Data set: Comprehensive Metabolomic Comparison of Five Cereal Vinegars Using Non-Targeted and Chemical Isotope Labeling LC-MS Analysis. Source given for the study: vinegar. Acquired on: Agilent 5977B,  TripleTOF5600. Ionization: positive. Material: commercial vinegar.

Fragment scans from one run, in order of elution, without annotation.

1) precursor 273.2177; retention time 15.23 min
<10%: 256.170,200.107,199.181,188.109,172.087,143.083
10-50%: 160.133,69.072
>50%: 86.098

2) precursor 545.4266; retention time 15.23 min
<10%: 527.322,487.266,375.270,354.168,319.091,258.038,229.154
10-50%: 527.213,199.177,86.100,70.062
>50%: 273.219,160.133

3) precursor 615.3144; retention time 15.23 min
<10%: 597.325,597.291,387.181,387.150,376.236,325.195,245.130,229.058,228.111,183.149,129.064,86.099
10-50%: 376.214,353.181,240.102,120.083,70.068
>50%: 615.323,229.156

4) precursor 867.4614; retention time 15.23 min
<10%: 864.658,849.463,736.383,719.317,718.397,718.355,718.322,708.367,701.312,623.290,605.304,605.271,595.266,552.266,538.264,443.269,425.204,408.230,318.179,313.153,311.138,295.147,295.130,294.190,294.174,283.140,278.119,215.144,212.102,199.112,187.146,181.095,136.069
10-50%: 736.355,443.287
>50%: 867.462

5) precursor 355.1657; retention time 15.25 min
<10%: 337.135,319.158,309.144,226.075,221.113,221.075,211.093,181.080,180.066,168.083,168.067,165.072,117.033,73.082,73.048
10-50%: 319.141,266.999,266.988,263.152,250.966,236.099,222.927,220.100,210.081,206.997,198.080,197.069,193.077,182.086,177.050,152.067
>50%: 337.159,291.144

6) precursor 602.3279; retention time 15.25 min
<10%: 584.229,567.170,459.207,455.231,346.132,318.141,283.121,266.087,245.141,244.105,209.086,181.098,167.082,144.105,136.074,70.068
10-50%: 593.237,584.282,459.233,431.253,431.229,346.145,229.145,191.085
>50%: 602.326

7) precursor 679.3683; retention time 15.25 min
<10%: 661.314,575.259,561.207,536.336,451.249,450.245,402.222,364.140,340.203,338.119,322.177,311.201,227.119,226.113,211.141,207.107,129.061,115.096,70.069
10-50%: 564.308,451.225,439.276,423.221,338.135,183.146
>50%: 679.367,229.152

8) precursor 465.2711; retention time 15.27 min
<10%: 348.203,239.145,197.133,137.054,86.097
10-50%: 144.102,70.067
>50%: 241.154

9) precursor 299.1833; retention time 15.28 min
<10%: 192.985,143.087,129.071,85.065
10-50%: 267.016,265.019,250.982,209.032,154.086
>50%: 283.051

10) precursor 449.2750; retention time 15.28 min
<10%: 205.090,191.084,173.092,143.111,70.068
10-50%: 431.225,431.145,332.197,324.183,281.084,171.113,143.119,120.080
>50%: 449.275,86.097

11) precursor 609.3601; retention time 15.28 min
<10%: 591.331,573.206,377.119,353.092,264.144,255.137,213.109,209.997,183.149,175.096,139.045,86.099,70.069
10-50%: 175.108,158.080
>50%: 272.161

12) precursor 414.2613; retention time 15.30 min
<10%: 276.097,275.112,258.187,251.037,197.122,188.071,186.077,161.099,157.107,143.081,134.099,128.071,70.067
10-50%: 396.306,396.192,396.165,283.171,270.027,245.186,192.103,190.078,186.117,170.088,152.073,142.086,124.069,86.099
>50%: 414.257
